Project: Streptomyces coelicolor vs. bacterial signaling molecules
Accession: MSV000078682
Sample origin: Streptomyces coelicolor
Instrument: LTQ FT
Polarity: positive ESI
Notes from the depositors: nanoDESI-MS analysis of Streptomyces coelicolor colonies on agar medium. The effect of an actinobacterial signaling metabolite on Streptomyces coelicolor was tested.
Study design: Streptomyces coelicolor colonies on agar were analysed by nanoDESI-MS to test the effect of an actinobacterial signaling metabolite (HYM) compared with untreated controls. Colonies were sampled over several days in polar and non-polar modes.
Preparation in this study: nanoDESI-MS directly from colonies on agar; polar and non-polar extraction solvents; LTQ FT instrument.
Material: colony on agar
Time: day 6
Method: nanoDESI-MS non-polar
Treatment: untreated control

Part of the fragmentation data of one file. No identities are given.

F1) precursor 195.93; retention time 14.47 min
(167.0160, 100) (168.1518, 14) (153.0314, 14) (125.0446, 11)
(180.0044, 11) (117.0770, 6) (98.1085, 6) (177.1946, 5)
(178.0994, 4) (165.1726, 2)

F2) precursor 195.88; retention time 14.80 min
(167.0147, 100) (152.9822, 13) (167.9995, 11) (125.0485, 11)
(180.0922, 8) (97.9674, 6) (117.0298, 5) (177.1167, 5)
(177.9700, 4)

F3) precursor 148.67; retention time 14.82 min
(129.9811, 100) (131.0100, 19) (102.0022, 18) (121.0027, 6)
(107.0581, 4) (108.0715, 2)

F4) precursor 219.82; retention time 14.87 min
(201.1572, 100) (202.0600, 87) (203.1908, 55) (149.1272, 30)
(191.1807, 24) (177.0995, 19) (192.1134, 18) (204.2625, 17)
(159.0895, 17) (178.0639, 16) (173.1283, 15) (163.1748, 13)
(174.0962, 11) (175.2223, 9) (176.1688, 8) (186.9959, 7)
(171.1724, 7) (184.0925, 5) (148.1367, 5) (132.0913, 5)
(119.1285, 4) (137.0397, 3)

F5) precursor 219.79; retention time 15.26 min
(201.1250, 100) (203.1616, 90) (202.1807, 82) (191.0527, 37)
(159.0291, 31) (173.1742, 23) (149.0654, 16) (177.1829, 12)
(184.0201, 11) (163.1530, 10) (174.0942, 10) (135.0862, 9)
(121.0824, 9) (132.0898, 8) (179.1395, 7) (197.0496, 5)
(148.1397, 5) (160.1371, 5) (178.0438, 4) (192.1344, 4)
(196.0000, 2) (187.1818, 2)

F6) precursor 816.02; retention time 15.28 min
(559.4150, 100) (573.3818, 47) (560.4430, 32) (537.5304, 26)
(545.4323, 19) (551.4703, 14) (558.3748, 13) (574.4372, 13)
(546.4890, 10) (572.3643, 9) (797.3196, 8) (587.7022, 8)
(538.5024, 7) (796.3895, 7) (571.4919, 6) (552.5078, 6)
(798.5245, 4) (588.5449, 4) (557.5008, 3) (523.4536, 3)
(529.3146, 2)

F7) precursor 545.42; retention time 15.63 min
(528.3996, 100) (527.2944, 100) (331.2023, 20) (526.3106, 19)
(316.2249, 14) (510.3936, 13) (449.3674, 8) (230.0486, 7)
(365.1804, 6) (397.1627, 5) (303.2021, 5) (244.2076, 5)
(529.3477, 5) (332.2473, 5) (492.5186, 5) (427.4447, 5)
(215.1340, 4) (509.3879, 3) (513.2469, 3) (535.4039, 3)
(431.2789, 3) (486.4965, 3)

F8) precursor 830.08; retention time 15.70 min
(573.4143, 100) (574.5826, 38) (559.4648, 37) (551.5485, 28)
(587.5599, 26) (572.4315, 20) (560.5350, 16) (586.4792, 12)
(571.5167, 9) (537.5740, 9) (588.5034, 7) (811.3696, 7)
(552.5945, 6) (565.5622, 4) (663.3797, 4) (538.5701, 3)
(575.5932, 3) (550.6083, 3) (812.5797, 3) (585.5933, 3)
(564.4765, 2) (664.5055, 2)

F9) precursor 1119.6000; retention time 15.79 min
(339.4164, 100) (523.5466, 90) (538.4985, 78) (537.4694, 69)
(524.5211, 69) (551.5467, 47) (552.5566, 29) (636.5035, 20)
(1021.3183, 15) (1074.4983, 13) (580.3636, 7) (861.6364, 6)

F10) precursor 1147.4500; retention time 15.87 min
(551.5639, 100) (338.3905, 91) (552.6346, 71) (339.3032, 60)
(537.5020, 49) (553.5197, 25) (538.5231, 24) (565.4539, 20)
(566.3565, 8) (1118.4546, 3) (695.7273, 3) (1047.5455, 2)
(1127.8182, 2) (886.6364, 2) (539.6364, 2) (984.2728, 2)

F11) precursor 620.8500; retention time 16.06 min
(338.2896, 100) (339.3375, 40) (282.2326, 32) (283.3228, 12)
(506.2595, 11) (341.2195, 10) (379.2428, 9) (601.4098, 8)
(603.3339, 8) (602.3093, 7) (391.1823, 3) (560.2309, 3)
(576.3525, 2) (507.1994, 2)

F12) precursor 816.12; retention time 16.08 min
(559.3514, 100) (573.4155, 53) (560.4164, 33) (537.5355, 26)
(545.5542, 20) (551.5496, 17) (572.4512, 13) (538.5123, 12)
(546.5302, 11) (574.4750, 10) (558.4032, 9) (587.4719, 7)
(797.4149, 7) (523.4369, 5) (571.5391, 4) (561.4947, 4)
(552.5530, 3) (557.6378, 3) (796.3795, 3) (588.4514, 3)
(477.2445, 3)
